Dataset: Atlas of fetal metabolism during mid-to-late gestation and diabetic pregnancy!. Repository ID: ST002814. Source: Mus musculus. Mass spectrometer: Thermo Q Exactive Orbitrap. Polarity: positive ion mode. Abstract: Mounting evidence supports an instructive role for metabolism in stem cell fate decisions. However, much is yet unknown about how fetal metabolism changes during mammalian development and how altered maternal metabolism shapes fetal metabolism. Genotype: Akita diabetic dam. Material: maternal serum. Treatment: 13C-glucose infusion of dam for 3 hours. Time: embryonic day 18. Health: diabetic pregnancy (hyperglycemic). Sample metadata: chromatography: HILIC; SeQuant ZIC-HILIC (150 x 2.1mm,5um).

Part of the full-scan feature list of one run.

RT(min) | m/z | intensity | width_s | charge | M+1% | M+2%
14.78 | 414.875 | 7.2e3 | 95 | - | - | -
14.78 | 355.943 | 7.0e3 | 123 | - | - | -
14.78 | 334.960 | 6.8e3 | 81 | - | - | -
14.78 | 278.902 | 6.0e3 | 152 | - | - | -
14.78 | 253.966 | 5.0e3 | 74 | - | - | -
14.90 | 212.175 | 3.1e4 | 60 | - | - | -
14.90 | 545.996 | 1.1e4 | 106 | - | - | -
14.90 | 257.966 | 1.0e4 | 134 | - | - | -
14.90 | 331.943 | 9.3e3 | 109 | - | - | -
14.90 | 212.134 | 6.8e3 | 32 | - | - | -
14.90 | 313.932 | 6.3e3 | 88 | - | - | -
14.90 | 377.924 | 6.2e3 | 92 | - | - | -
14.90 | 379.898 | 5.0e3 | 56 | - | - | -
14.95 | 261.120 | 3.6e4 | 199 | - | - | -
14.95 | 370.980 | 2.3e4 | 134 | - | - | -
14.95 | 432.886 | 1.4e4 | 120 | - | - | -
14.95 | 120.023 | 1.2e4 | 144 | - | - | -
14.95 | 347.980 | 7.3e3 | 113 | - | - | -
14.95 | 298.958 | 5.4e3 | 88 | - | - | -
15.01 | 280.982 | 9.4e3 | 179 | - | - | -
15.01 | 352.970 | 8.1e3 | 127 | - | - | -
15.01 | 229.154 | 6.1e3 | 155 | - | - | -
15.01 | 289.933 | 5.2e3 | 70 | - | - | -
15.01 | 238.001 | 3.9e3 | 28 | - | - | -
15.07 | 378.899 | 2.9e4 | 120 | - | - | -
15.07 | 251.977 | 2.7e4 | 144 | - | - | -
15.07 | 233.967 | 2.2e4 | 134 | - | - | -
15.07 | 311.944 | 1.3e4 | 127 | - | - | -
15.07 | 216.047 | 1.1e4 | 141 | - | - | -
15.07 | 450.009 | 6.5e3 | 116 | - | - | -
15.13 | 197.016 | 7.9e4 | 141 | - | - | -
15.13 | 174.000 | 2.1e4 | 127 | - | - | -
15.13 | 256.983 | 1.2e4 | 134 | - | - | -
15.13 | 150.076 | 6.8e3 | 176 | - | - | -
15.13 | 541.041 | 5.3e3 | 81 | - | - | -
15.19 | 297.959 | 4.6e4 | 151 | - | - | -
15.19 | 346.980 | 4.5e4 | 123 | - | - | -
15.19 | 250.993 | 3.9e4 | 137 | - | - | -
15.19 | 269.004 | 1.5e4 | 112 | - | - | -
15.19 | 294.024 | 1.1e4 | 109 | - | - | -
15.19 | 275.977 | 1.0e4 | 130 | - | - | -
15.19 | 352.919 | 6.6e3 | 109 | - | - | -
15.19 | 171.088 | 5.8e3 | 78 | - | - | -
15.19 | 198.123 | 4.9e3 | 70 | - | - | -
15.19 | 447.924 | 4.7e3 | 31 | - | - | -
15.19 | 150.026 | 4.6e3 | 42 | - | - | -
15.19 | 127.075 | 4.1e3 | 32 | - | - | -
15.25 | 193.094 | 8.2e4 | 123 | - | - | -
15.25 | 351.936 | 5.2e4 | 120 | 1 | 15 | 8
15.25 | 209.068 | 4.4e4 | 106 | - | - | -
15.25 | 198.000 | 4.3e4 | 141 | - | - | -
15.25 | 274.993 | 3.6e4 | 141 | - | - | -
15.25 | 375.936 | 3.4e4 | 141 | - | - | -
15.25 | 212.117 | 9.5e3 | 42 | - | - | -
15.25 | 199.979 | 8.2e3 | 123 | - | - | -
15.25 | 390.876 | 7.7e3 | 98 | - | - | -
15.25 | 434.865 | 7.5e3 | 109 | - | - | -
15.25 | 155.990 | 7.2e3 | 102 | - | - | -
15.25 | 223.979 | 6.6e3 | 141 | - | - | -
15.25 | 347.965 | 5.5e3 | 85 | - | - | -
15.25 | 335.943 | 5.5e3 | 46 | - | - | -
15.25 | 468.852 | 4.9e3 | 25 | - | - | -
15.25 | 348.977 | 4.5e3 | 56 | - | - | -
15.25 | 471.882 | 4.3e3 | 28 | - | - | -
15.31 | 274.943 | 2.3e4 | 119 | - | - | -
15.31 | 277.956 | 1.6e4 | 134 | - | - | -
15.31 | 454.867 | 1.3e4 | 123 | - | - | -
15.31 | 162.070 | 1.2e4 | 155 | - | - | -
15.31 | 221.016 | 1.0e4 | 169 | - | - | -
15.31 | 240.047 | 9.8e3 | 148 | - | - | -
15.31 | 313.954 | 9.3e3 | 112 | - | - | -
15.31 | 218.935 | 7.8e3 | 179 | - | - | -
15.31 | 419.891 | 6.9e3 | 95 | - | - | -
15.31 | 142.938 | 6.8e3 | 162 | - | - | -
15.31 | 376.890 | 5.3e3 | 70 | - | - | -
15.31 | 394.967 | 4.9e3 | 46 | - | - | -
15.36 | 235.080 | 2.6e4 | 232 | - | - | -
15.36 | 452.879 | 2.3e4 | 102 | 1 | 21 | -
15.36 | 173.016 | 1.9e4 | 123 | - | - | -
15.36 | 208.088 | 8.1e3 | 116 | - | - | -
15.36 | 156.002 | 6.9e3 | 88 | - | - | -
15.36 | 180.002 | 6.1e3 | 74 | - | - | -
15.36 | 275.942 | 5.5e3 | 98 | - | - | -
15.36 | 496.868 | 5.4e3 | 88 | - | - | -
15.36 | 190.143 | 5.4e3 | 144 | - | - | -
15.36 | 436.857 | 5.0e3 | 53 | - | - | -
15.36 | 552.833 | 4.6e3 | 35 | - | - | -
15.42 | 335.156 | 6.2e3 | 73 | - | - | -
15.42 | 275.956 | 5.0e3 | 49 | - | - | -
15.48 | 273.959 | 6.8e4 | 119 | - | - | -
15.48 | 257.152 | 3.7e4 | 155 | - | - | -
15.48 | 222.945 | 8.3e3 | 116 | - | - | -
15.48 | 238.179 | 7.2e3 | 193 | - | - | -
15.48 | 194.098 | 6.8e3 | 102 | - | - | -
15.48 | 316.990 | 6.3e3 | 91 | - | - | -
15.48 | 235.977 | 6.0e3 | 98 | - | - | -
15.48 | 150.120 | 5.8e3 | 56 | - | - | -
15.48 | 299.956 | 4.6e3 | 35 | - | - | -
15.48 | 300.200 | 4.3e3 | 32 | - | - | -
15.48 | 104.082 | 3.9e3 | 21 | - | - | -
15.54 | 212.014 | 3.0e4 | 67 | - | - | -
15.54 | 203.052 | 1.8e4 | 126 | - | - | -
15.54 | 173.128 | 7.2e3 | 186 | - | - | -
15.54 | 144.043 | 6.3e3 | 158 | - | - | -
15.60 | 374.902 | 4.3e4 | 109 | 1 | 16 | -
15.60 | 202.068 | 3.4e4 | 112 | 1 | 16 | -
15.60 | 212.059 | 2.6e4 | 21 | - | - | -
15.60 | 126.052 | 2.3e4 | 73 | - | - | -
15.60 | 438.839 | 1.6e4 | 81 | - | - | -
15.60 | 476.850 | 8.7e3 | 102 | - | - | -
15.60 | 195.977 | 5.9e3 | 123 | - | - | -
15.60 | 442.863 | 5.5e3 | 28 | - | - | -
15.60 | 356.888 | 5.4e3 | 53 | - | - | -
15.60 | 344.891 | 5.3e3 | 31 | - | - | -
15.65 | 234.076 | 3.4e5 | 252 | - | - | -
15.65 | 250.050 | 7.2e4 | 130 | 1 | 9 | -
15.65 | 418.891 | 4.1e4 | 105 | - | - | -
15.65 | 536.861 | 1.2e4 | 95 | - | - | -
15.65 | 242.906 | 1.2e4 | 127 | - | - | -
15.65 | 142.122 | 5.4e3 | 179 | - | - | -
15.65 | 174.148 | 4.7e3 | 38 | - | - | -
15.71 | 300.921 | 1.5e4 | 98 | - | - | -
15.71 | 142.026 | 1.2e4 | 52 | - | - | -
15.71 | 538.837 | 8.7e3 | 95 | - | - | -
15.71 | 113.060 | 4.5e3 | 45 | - | - | -
15.71 | 191.127 | 3.9e3 | 35 | - | - | -
15.77 | 219.982 | 4.0e4 | 116 | - | - | -
15.77 | 212.062 | 3.0e4 | 31 | - | - | -
15.77 | 180.903 | 1.2e4 | 182 | - | - | -
15.77 | 440.874 | 1.0e4 | 55 | - | - | -
15.77 | 178.968 | 9.6e3 | 74 | - | - | -
15.77 | 462.881 | 6.5e3 | 95 | - | - | -
15.83 | 212.175 | 3.2e4 | 44 | - | - | -
15.83 | 160.901 | 8.3e3 | 63 | - | - | -
15.83 | 164.920 | 7.2e3 | 63 | - | - | -
15.83 | 212.134 | 6.2e3 | 31 | - | - | -
15.83 | 272.032 | 5.8e3 | 70 | - | - | -
15.83 | 252.048 | 5.6e3 | 105 | - | - | -
15.89 | 143.039 | 1.4e5 | 172 | - | - | -
15.89 | 119.039 | 7.2e4 | 143 | - | - | -
15.89 | 340.914 | 3.0e4 | 74 | - | - | -
15.89 | 378.873 | 1.6e4 | 49 | - | - | -
15.89 | 196.966 | 1.1e4 | 109 | - | - | -
15.89 | 146.925 | 1.0e4 | 45 | - | - | -
15.89 | 215.076 | 1.0e4 | 130 | - | - | -
15.89 | 400.855 | 6.3e3 | 21 | - | - | -
15.89 | 146.117 | 6.0e3 | 172 | - | - | -
15.89 | 169.085 | 5.4e3 | 116 | - | - | -
15.89 | 253.179 | 5.3e3 | 162 | - | - | -
15.95 | 144.927 | 1.4e5 | 45 | - | - | -
15.95 | 164.930 | 8.7e4 | 59 | - | - | -
15.95 | 296.925 | 4.0e4 | 70 | - | - | -
15.95 | 195.982 | 3.6e4 | 98 | - | - | -
15.95 | 362.896 | 2.8e4 | 31 | - | - | -
15.95 | 422.863 | 2.2e4 | 56 | - | - | -
15.95 | 524.855 | 1.6e4 | 35 | - | - | -
15.95 | 159.995 | 1.6e4 | 42 | - | - | -
15.95 | 462.855 | 1.4e4 | 31 | - | - | -
15.95 | 384.904 | 1.3e4 | 59 | - | - | -
15.95 | 458.884 | 1.2e4 | 45 | - | - | -
15.95 | 266.914 | 1.1e4 | 42 | - | - | -
15.95 | 306.927 | 1.1e4 | 38 | - | - | -
15.95 | 163.029 | 1.0e4 | 98 | - | - | -
15.95 | 140.959 | 9.0e3 | 169 | - | - | -
15.95 | 188.027 | 8.8e3 | 35 | - | - | -
15.95 | 225.966 | 8.4e3 | 38 | - | - | -
15.95 | 240.917 | 8.0e3 | 84 | - | - | -
15.95 | 102.013 | 7.6e3 | 102 | - | - | -
15.95 | 258.979 | 7.0e3 | 130 | - | - | -
15.95 | 522.822 | 6.9e3 | 35 | - | - | -
15.95 | 255.068 | 6.5e3 | 21 | - | - | -
15.95 | 300.909 | 5.4e3 | 14 | - | - | -
15.95 | 180.101 | 5.1e3 | 49 | - | - | -
15.95 | 202.933 | 5.1e3 | 17 | - | - | -
15.95 | 124.039 | 4.7e3 | 35 | - | - | -
16.00 | 184.919 | 6.3e4 | 38 | - | - | -
16.00 | 218.948 | 3.5e4 | 45 | - | - | -
16.00 | 186.911 | 3.4e4 | 38 | - | - | -
16.00 | 250.891 | 3.3e4 | 28 | - | - | -
16.00 | 406.886 | 2.4e4 | 35 | - | - | -
16.00 | 204.922 | 1.6e4 | 31 | - | - | -
16.00 | 340.040 | 1.5e4 | 52 | - | - | -
16.00 | 362.022 | 1.5e4 | 31 | - | - | -
16.00 | 262.937 | 1.3e4 | 31 | - | - | -
16.00 | 528.827 | 1.3e4 | 28 | - | - | -
16.00 | 284.919 | 1.3e4 | 24 | - | - | -
16.00 | 328.909 | 1.3e4 | 24 | - | - | -
16.00 | 310.911 | 1.1e4 | 21 | - | - | -
16.00 | 248.911 | 1.0e4 | 24 | - | - | -
16.00 | 490.868 | 9.3e3 | 14 | - | - | -
16.00 | 608.837 | 8.6e3 | 21 | - | - | -
16.00 | 424.022 | 8.5e3 | 31 | - | - | -
16.00 | 177.148 | 5.1e3 | 24 | - | - | -
16.00 | 288.195 | 4.4e3 | 52 | - | - | -
16.06 | 226.903 | 3.4e4 | 21 | - | - | -
16.06 | 266.896 | 2.0e4 | 17 | - | - | -
16.06 | 334.872 | 1.5e4 | 21 | - | - | -
16.06 | 402.014 | 1.4e4 | 17 | - | - | -
16.06 | 270.893 | 1.1e4 | 14 | - | - | -
16.06 | 542.855 | 9.4e3 | 17 | - | - | -
16.06 | 172.169 | 5.2e3 | 119 | - | - | -
16.12 | 145.018 | 1.4e4 | 104 | - | - | -
16.12 | 506.848 | 1.1e4 | 24 | - | - | -
16.12 | 200.128 | 5.9e3 | 186 | - | - | -
16.18 | 122.060 | 8.3e3 | 192 | - | - | -
16.18 | 121.019 | 7.5e3 | 111 | - | - | -
16.18 | 185.153 | 6.0e3 | 144 | - | - | -
16.23 | 118.120 | 6.2e3 | 38 | - | - | -
16.28 | 142.005 | 3.0e4 | 68 | - | - | -
16.34 | 168.920 | 1.1e5 | 33 | - | - | -
16.40 | 168.936 | 1.1e5 | 26 | - | - | -
16.40 | 926.783 | 9.0e4 | 26 | 1 | 29 | -
16.40 | 234.958 | 8.0e4 | 23 | - | - | -
16.40 | 140.971 | 7.3e4 | 64 | - | - | -
16.40 | 168.915 | 7.0e4 | 20 | - | - | -
16.40 | 136.021 | 5.0e4 | 252 | - | - | -
16.40 | 274.961 | 4.9e4 | 20 | - | - | -
16.40 | 180.963 | 4.2e4 | 30 | - | - | -
16.40 | 665.817 | 3.7e4 | 20 | - | - | -
16.45 | 168.968 | 2.3e5 | 23 | - | - | -
16.45 | 168.939 | 1.7e5 | 30 | - | - | -
16.45 | 128.960 | 1.4e5 | 26 | - | - | -
16.45 | 128.944 | 1.1e5 | 20 | - | - | -
16.45 | 853.790 | 1.0e5 | 23 | - | - | -
16.45 | 811.800 | 9.7e4 | 23 | - | - | -
16.45 | 895.780 | 7.8e4 | 23 | - | - | -
16.45 | 873.800 | 7.5e4 | 20 | - | - | -
16.45 | 398.883 | 7.2e4 | 17 | - | - | -
16.45 | 937.772 | 6.7e4 | 23 | - | - | -
16.45 | 168.955 | 6.5e4 | 20 | - | - | -
16.45 | 864.779 | 6.0e4 | 20 | - | - | -
16.45 | 844.770 | 5.7e4 | 17 | - | - | -
16.45 | 256.058 | 5.6e4 | 30 | - | - | -
16.45 | 801.310 | 5.4e4 | 17 | - | - | -
16.45 | 206.942 | 5.1e4 | 57 | - | - | -
16.45 | 497.853 | 5.0e4 | 13 | - | - | -
16.45 | 979.763 | 4.9e4 | 26 | - | - | -
16.45 | 581.835 | 4.8e4 | 17 | - | - | -
16.45 | 928.753 | 4.8e4 | 17 | - | - | -
16.45 | 633.346 | 4.5e4 | 20 | - | - | -
16.45 | 707.808 | 4.4e4 | 13 | - | - | -
16.45 | 212.032 | 4.3e4 | 23 | - | - | -
16.45 | 915.791 | 4.2e4 | 20 | - | - | -
16.45 | 124.097 | 4.0e4 | 473 | - | - | -
16.45 | 228.950 | 4.0e4 | 30 | - | - | -
16.45 | 790.319 | 3.2e4 | 17 | - | - | -
16.45 | 379.915 | 3.0e4 | 13 | - | - | -
16.45 | 791.790 | 2.6e4 | 17 | - | - | -
16.45 | 184.961 | 2.2e4 | 44 | - | - | -
16.45 | 748.328 | 2.2e4 | 20 | - | - | -
16.45 | 107.070 | 2.0e4 | 27 | - | - | -
16.51 | 738.809 | 3.8e5 | 20 | 1 | 10 | -
16.51 | 621.854 | 3.4e5 | 20 | 1 | 15 | -
16.51 | 674.835 | 3.1e5 | 20 | - | - | -
16.51 | 862.809 | 3.0e5 | 20 | - | - | -
16.51 | 486.837 | 3.0e5 | 20 | - | - | -
16.51 | 663.845 | 2.9e5 | 20 | - | - | -
16.51 | 968.773 | 2.9e5 | 20 | 1 | 15 | -
16.51 | 552.808 | 2.8e5 | 20 | - | - | -
16.51 | 530.826 | 2.6e5 | 20 | - | - | -
16.51 | 590.854 | 2.6e5 | 20 | - | - | -
16.51 | 822.791 | 2.6e5 | 20 | - | - | -
16.51 | 705.836 | 2.6e5 | 20 | - | - | -
16.51 | 579.863 | 2.4e5 | 16 | - | - | -
16.51 | 614.808 | 2.2e5 | 20 | - | - | -
16.51 | 147.998 | 2.1e5 | 30 | - | - | -
16.51 | 758.818 | 2.1e5 | 20 | - | - | -
16.51 | 747.827 | 2.0e5 | 20 | - | - | -
16.51 | 698.790 | 2.0e5 | 23 | - | - | -
16.51 | 685.827 | 2.0e5 | 20 | 1 | 14 | -
16.51 | 906.772 | 1.9e5 | 20 | - | - | -
16.51 | 946.791 | 1.8e5 | 20 | - | - | -
16.51 | 643.836 | 1.6e5 | 17 | - | - | -
16.51 | 601.845 | 1.6e5 | 17 | - | - | -
16.51 | 842.800 | 1.6e5 | 20 | - | - | -
16.51 | 537.872 | 1.5e5 | 16 | - | - | -
16.51 | 727.817 | 1.4e5 | 17 | - | - | -
16.51 | 559.854 | 1.3e5 | 20 | - | - | -
16.51 | 769.808 | 1.1e5 | 23 | - | - | -
16.51 | 760.790 | 1.1e5 | 20 | - | - | -
16.51 | 78.956 | 1.0e5 | 13 | - | - | -
16.51 | 782.772 | 1.0e5 | 20 | - | - | -
16.51 | 104.008 | 8.3e4 | 26 | - | - | -
16.51 | 831.808 | 8.1e4 | 17 | - | - | -
16.51 | 70.316 | 8.0e4 | 17 | - | - | -
16.51 | 506.872 | 7.7e4 | 17 | - | - | -
16.51 | 780.799 | 7.7e4 | 17 | - | - | -
16.51 | 612.836 | 7.7e4 | 17 | - | - | -
16.51 | 517.863 | 7.5e4 | 17 | - | - | -
16.51 | 186.956 | 7.4e4 | 26 | - | - | -
16.51 | 696.817 | 7.4e4 | 20 | - | - | -
16.51 | 528.853 | 7.3e4 | 17 | - | - | -
16.51 | 759.320 | 6.7e4 | 10 | - | - | -
16.51 | 209.972 | 6.6e4 | 23 | - | - | -
16.51 | 622.355 | 6.3e4 | 17 | 2 | 77 | -
16.51 | 79.647 | 5.8e4 | 20 | - | - | -
16.51 | 127.969 | 5.7e4 | 23 | - | - | -
16.51 | 77.204 | 4.9e4 | 20 | - | - | -
16.51 | 804.754 | 4.6e4 | 17 | - | - | -
16.51 | 475.872 | 4.5e4 | 17 | - | - | -
16.51 | 580.364 | 4.4e4 | 13 | - | - | -
16.51 | 88.978 | 4.2e4 | 17 | - | - | -
16.51 | 623.826 | 3.8e4 | 13 | - | - | -
16.51 | 728.319 | 3.7e4 | 13 | - | - | -
16.51 | 145.980 | 3.7e4 | 17 | - | - | -
16.51 | 354.894 | 3.5e4 | 13 | - | - | -
16.51 | 72.758 | 3.1e4 | 13 | - | - | -
16.51 | 927.283 | 2.9e4 | 20 | 2 | 91 | -
16.51 | 770.310 | 2.8e4 | 20 | - | - | -
16.51 | 169.979 | 2.7e4 | 16 | - | - | -
16.56 | 105.042 | 2.6e5 | 26 | - | - | -
16.56 | 128.973 | 2.1e5 | 19 | - | - | -
16.56 | 211.951 | 1.8e5 | 23 | - | - | -
16.56 | 168.953 | 1.8e5 | 19 | - | - | -
16.56 | 636.790 | 1.6e5 | 20 | - | - | -
16.56 | 128.932 | 1.5e5 | 26 | - | - | -
16.56 | 168.971 | 1.5e5 | 23 | - | - | -
16.56 | 234.878 | 1.3e5 | 23 | - | - | -
16.56 | 789.818 | 1.1e5 | 23 | - | - | -
16.56 | 314.901 | 9.5e4 | 20 | - | - | -
16.56 | 190.953 | 9.0e4 | 23 | - | - | -
16.56 | 168.889 | 8.9e4 | 30 | - | - | -
16.56 | 128.961 | 8.9e4 | 23 | - | - | -
16.56 | 990.753 | 7.7e4 | 20 | - | - | -
16.56 | 484.893 | 7.6e4 | 26 | - | - | -
16.56 | 274.893 | 7.1e4 | 20 | - | - | -
16.56 | 720.772 | 7.0e4 | 20 | - | - | -
16.56 | 317.915 | 6.9e4 | 16 | - | - | -
16.56 | 592.800 | 6.8e4 | 20 | - | - | -
16.56 | 274.860 | 6.7e4 | 20 | - | - | -
16.56 | 591.355 | 5.0e4 | 13 | - | - | -
16.56 | 717.328 | 4.9e4 | 23 | - | - | -
16.56 | 274.787 | 4.9e4 | 26 | - | - | -
16.56 | 664.346 | 4.4e4 | 17 | - | - | -
16.56 | 168.958 | 4.0e4 | 20 | - | - | -
16.56 | 312.906 | 3.8e4 | 20 | - | - | -
16.56 | 539.844 | 3.8e4 | 20 | - | - | -
16.56 | 106.973 | 3.3e4 | 26 | - | - | -
16.56 | 273.951 | 2.9e4 | 13 | - | - | -
16.56 | 212.968 | 2.6e4 | 16 | - | - | -
16.56 | 106.983 | 2.4e4 | 20 | - | - | -
16.61 | 128.972 | 2.9e5 | 30 | - | - | -
16.61 | 168.921 | 2.9e5 | 23 | - | - | -
16.61 | 128.957 | 2.7e5 | 30 | - | - | -
16.61 | 128.993 | 2.6e5 | 43 | - | - | -
16.61 | 168.886 | 2.5e5 | 23 | - | - | -
16.61 | 598.841 | 9.7e4 | 13 | - | - | -
16.61 | 640.832 | 9.7e4 | 13 | - | - | -
16.61 | 234.954 | 9.4e4 | 26 | - | - | -
16.61 | 693.813 | 8.7e4 | 10 | - | - | -
16.61 | 234.820 | 8.6e4 | 23 | - | - | -
16.61 | 128.962 | 8.1e4 | 23 | - | - | -
16.61 | 671.832 | 7.8e4 | 13 | - | - | -
16.61 | 296.779 | 6.0e4 | 26 | - | - | -
16.61 | 318.746 | 3.8e4 | 16 | - | - | -
16.61 | 84.963 | 3.5e4 | 20 | - | - | -
16.61 | 274.813 | 3.3e4 | 16 | - | - | -
16.61 | 380.700 | 3.0e4 | 16 | - | - | -
16.61 | 106.942 | 2.5e4 | 20 | - | - | -
16.67 | 396.847 | 3.9e5 | 16 | - | - | -
16.67 | 648.819 | 3.6e5 | 13 | - | - | -
16.67 | 626.837 | 3.4e5 | 16 | - | - | -
16.67 | 502.836 | 3.4e5 | 16 | - | - | -
16.67 | 732.800 | 3.1e5 | 13 | - | - | -
16.67 | 440.836 | 3.0e5 | 16 | - | - | -
16.67 | 710.818 | 2.5e5 | 19 | - | - | -
16.67 | 586.818 | 2.5e5 | 13 | - | - | -
16.67 | 462.818 | 2.0e5 | 16 | - | - | -
16.67 | 670.800 | 1.9e5 | 13 | - | - | -
16.67 | 128.935 | 1.8e5 | 33 | - | - | -
16.67 | 816.782 | 1.7e5 | 16 | - | - | -
16.67 | 524.818 | 1.6e5 | 16 | - | - | -
16.67 | 900.763 | 1.4e5 | 10 | - | - | -
16.67 | 794.801 | 1.2e5 | 16 | - | - | -
16.67 | 692.782 | 9.0e4 | 13 | - | - | -
16.67 | 608.800 | 8.2e4 | 16 | - | - | -
16.67 | 714.765 | 6.7e4 | 13 | - | - | -
16.67 | 546.801 | 6.5e4 | 16 | - | - | -
16.67 | 630.784 | 6.4e4 | 19 | - | - | -
16.67 | 568.782 | 6.1e4 | 13 | - | - | -
16.72 | 664.792 | 2.2e5 | 16 | - | - | -
16.72 | 224.912 | 1.6e5 | 43 | - | - | -
16.72 | 726.792 | 1.6e5 | 13 | - | - | -
16.72 | 748.774 | 1.6e5 | 10 | - | - | -
16.72 | 478.792 | 1.4e5 | 13 | - | - | -
16.72 | 602.792 | 1.2e5 | 13 | - | - | -
16.72 | 336.870 | 1.0e5 | 16 | - | - | -
16.72 | 184.852 | 5.9e4 | 30 | - | - | -
16.72 | 376.888 | 4.9e4 | 26 | - | - | -
16.72 | 184.926 | 4.8e4 | 30 | - | - | -
16.72 | 270.899 | 3.9e4 | 23 | - | - | -
16.72 | 222.916 | 3.2e4 | 47 | - | - | -
16.78 | 580.810 | 3.7e5 | 16 | - | - | -
16.78 | 474.847 | 3.4e5 | 23 | - | - | -
16.78 | 496.828 | 3.1e5 | 16 | - | - | -
16.78 | 144.973 | 2.9e5 | 20 | - | - | -
16.78 | 144.945 | 2.9e5 | 36 | - | - | -
16.78 | 434.828 | 2.6e5 | 16 | - | - | -
16.78 | 642.810 | 2.2e5 | 16 | - | - | -
16.78 | 412.821 | 2.0e5 | 16 | - | - | -
